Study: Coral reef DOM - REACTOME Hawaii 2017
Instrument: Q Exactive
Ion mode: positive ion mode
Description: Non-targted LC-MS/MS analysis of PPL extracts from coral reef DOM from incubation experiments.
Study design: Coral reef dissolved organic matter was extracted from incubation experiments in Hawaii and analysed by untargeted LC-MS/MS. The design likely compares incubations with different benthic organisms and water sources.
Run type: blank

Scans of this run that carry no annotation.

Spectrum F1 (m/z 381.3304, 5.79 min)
low (<5%):
95.0161,113.0167,131.0272,147.0224,347.2871,365.2993
mid (5-25%):
129.0480,145.0430,363.3198
top (>60%):
381.3303

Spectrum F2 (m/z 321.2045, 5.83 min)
low (<5%):
95.0858,252.8774,303.2304
mid (5-25%):
275.1978
high (25-60%):
184.8891
top (>60%):
321.2042

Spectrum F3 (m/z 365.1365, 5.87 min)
low (<5%):
90.9301,116.1109,135.1179,162.1739,237.0373,243.0996,319.1895
mid (5-25%):
319.2244
top (>60%):
365.1364

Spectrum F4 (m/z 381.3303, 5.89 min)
low (<5%):
113.0166,131.0269,147.0221,347.2881,365.2986
mid (5-25%):
129.0479,145.0429,363.3201
top (>60%):
381.3300

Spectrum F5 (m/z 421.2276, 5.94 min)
low (<5%):
141.0886,203.0447,349.1988
mid (5-25%):
146.9819,221.0553,321.1438
top (>60%):
421.2281

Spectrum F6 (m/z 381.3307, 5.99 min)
low (<5%):
122.8851,131.0274,145.1008,147.0223,231.9564,365.2992
mid (5-25%):
129.0479,145.0428,363.3229
top (>60%):
381.3298

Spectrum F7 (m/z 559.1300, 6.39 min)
low (<5%):
134.9763,359.0733,363.9240,383.3597
top (>60%):
559.1317

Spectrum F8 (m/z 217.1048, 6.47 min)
low (<5%):
107.9665
mid (5-25%):
120.9875,148.9825
high (25-60%):
90.9767
top (>60%):
80.9480,217.1049

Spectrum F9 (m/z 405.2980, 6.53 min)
low (<5%):
109.9834,120.8474
mid (5-25%):
87.0439,179.9058,316.6834,359.2934
top (>60%):
405.2978

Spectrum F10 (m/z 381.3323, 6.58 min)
low (<5%):
126.0907,131.0273,134.0605,177.0135,333.9189,335.2944,365.2980,374.2809
mid (5-25%):
129.0479,145.0429,363.3242
top (>60%):
381.3304

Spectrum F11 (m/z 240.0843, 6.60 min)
mid (5-25%):
240.0846
high (25-60%):
158.0812
top (>60%):
87.0441,172.0969

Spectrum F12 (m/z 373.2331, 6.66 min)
low (<5%):
166.8550,188.7782,314.9167
mid (5-25%):
91.0574,357.0689
high (25-60%):
90.9766,301.2110,327.2275
top (>60%):
373.2332

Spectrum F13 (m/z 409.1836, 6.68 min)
low (<5%):
89.0421
mid (5-25%):
204.0876
top (>60%):
116.0529,172.1155

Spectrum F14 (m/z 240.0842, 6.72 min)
low (<5%):
86.0600
mid (5-25%):
240.0842
high (25-60%):
158.0812
top (>60%):
87.0442,172.0969

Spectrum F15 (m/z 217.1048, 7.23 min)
mid (5-25%):
107.9669,120.9874,148.9824
high (25-60%):
90.9767
top (>60%):
80.9481,217.1050

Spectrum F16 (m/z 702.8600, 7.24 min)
mid (5-25%):
362.9259
high (25-60%):
90.9766,158.9642
top (>60%):
226.9519

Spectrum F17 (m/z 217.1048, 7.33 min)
mid (5-25%):
90.9768,107.9668,120.9873,148.9824
top (>60%):
80.9481,217.1051

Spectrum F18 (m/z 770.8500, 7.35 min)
low (<5%):
151.8321,294.9367,473.7906,762.6783
mid (5-25%):
430.9177
high (25-60%):
90.9767,158.9644,362.9260
top (>60%):
226.9519

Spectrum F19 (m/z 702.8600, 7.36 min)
low (<5%):
430.9144
mid (5-25%):
362.9265
high (25-60%):
90.9767,158.9643
top (>60%):
226.9517

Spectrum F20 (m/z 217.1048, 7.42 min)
low (<5%):
107.9666
mid (5-25%):
90.9767,120.9872,148.9824
top (>60%):
80.9481,217.1049

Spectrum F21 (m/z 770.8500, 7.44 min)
low (<5%):
84.1019,254.0851
mid (5-25%):
430.9121
high (25-60%):
90.9767,158.9645,362.9264
top (>60%):
226.9517

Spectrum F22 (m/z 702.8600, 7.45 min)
low (<5%):
226.9742,430.9131
mid (5-25%):
294.9385,362.9257
high (25-60%):
90.9767,158.9643
top (>60%):
226.9517

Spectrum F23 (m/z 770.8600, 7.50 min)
low (<5%):
294.9408,369.3439,453.3252
high (25-60%):
90.9767,362.9265
top (>60%):
158.9643,226.9518

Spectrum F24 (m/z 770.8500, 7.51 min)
low (<5%):
84.0092,97.1231,171.0450,217.9498,234.2815,308.1771,430.9135,494.6611,561.1603,666.4144
high (25-60%):
90.9766,158.9645,362.9276
top (>60%):
226.9518

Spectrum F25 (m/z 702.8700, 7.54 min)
low (<5%):
294.9391,430.9145
mid (5-25%):
362.9265
high (25-60%):
90.9768,158.9643
top (>60%):
226.9517

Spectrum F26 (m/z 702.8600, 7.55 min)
mid (5-25%):
362.9258
high (25-60%):
90.9767,158.9642
top (>60%):
226.9515

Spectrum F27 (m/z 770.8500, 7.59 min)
low (<5%):
294.9391,558.6846
mid (5-25%):
362.9256,430.9134
high (25-60%):
90.9768,158.9641
top (>60%):
226.9517

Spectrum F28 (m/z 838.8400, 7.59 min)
low (<5%):
239.1912,245.2460,248.8924,389.1245,400.7402,719.3729
mid (5-25%):
90.9768,362.9279,430.9142
high (25-60%):
158.9642
top (>60%):
226.9516

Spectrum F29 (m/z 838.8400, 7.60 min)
low (<5%):
171.1304,830.7807
mid (5-25%):
345.7597,430.9159
high (25-60%):
90.9765,158.9639,362.9255
top (>60%):
226.9516

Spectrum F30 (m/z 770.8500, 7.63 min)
low (<5%):
294.9390
mid (5-25%):
362.9274,430.9129
high (25-60%):
90.9766,158.9642
top (>60%):
226.9517

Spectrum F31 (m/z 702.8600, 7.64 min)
low (<5%):
294.9390,430.9116
mid (5-25%):
362.9267
high (25-60%):
90.9767,158.9643
top (>60%):
226.9517

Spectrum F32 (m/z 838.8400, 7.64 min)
low (<5%):
294.9373,771.3340
mid (5-25%):
430.9124
high (25-60%):
90.9766,158.9644,362.9258
top (>60%):
226.9518

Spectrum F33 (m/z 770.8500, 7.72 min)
low (<5%):
226.9300,430.9129
mid (5-25%):
362.9271
high (25-60%):
90.9767,158.9642
top (>60%):
226.9518

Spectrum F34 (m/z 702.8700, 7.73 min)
mid (5-25%):
362.9264
high (25-60%):
90.9767,158.9642
top (>60%):
226.9517

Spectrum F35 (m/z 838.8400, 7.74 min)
low (<5%):
209.8187,211.8969,264.8291,406.1465,456.0312
mid (5-25%):
362.9262,430.9135
high (25-60%):
90.9767,158.9646
top (>60%):
226.9518

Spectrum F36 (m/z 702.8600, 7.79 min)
mid (5-25%):
362.9269,430.9131
high (25-60%):
90.9767,158.9642
top (>60%):
226.9518

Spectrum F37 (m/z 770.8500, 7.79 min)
mid (5-25%):
362.9258,430.9126
high (25-60%):
90.9766,158.9643
top (>60%):
226.9518

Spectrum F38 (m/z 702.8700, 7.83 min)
low (<5%):
430.9142
mid (5-25%):
362.9269
high (25-60%):
90.9767,158.9643
top (>60%):
226.9517

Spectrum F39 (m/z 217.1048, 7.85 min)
low (<5%):
107.9666
mid (5-25%):
90.9767,120.9874,148.9824
top (>60%):
80.9481,217.1049

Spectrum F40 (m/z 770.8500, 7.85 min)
low (<5%):
226.9742
mid (5-25%):
362.9259,430.9140
high (25-60%):
90.9767,158.9642
top (>60%):
226.9518
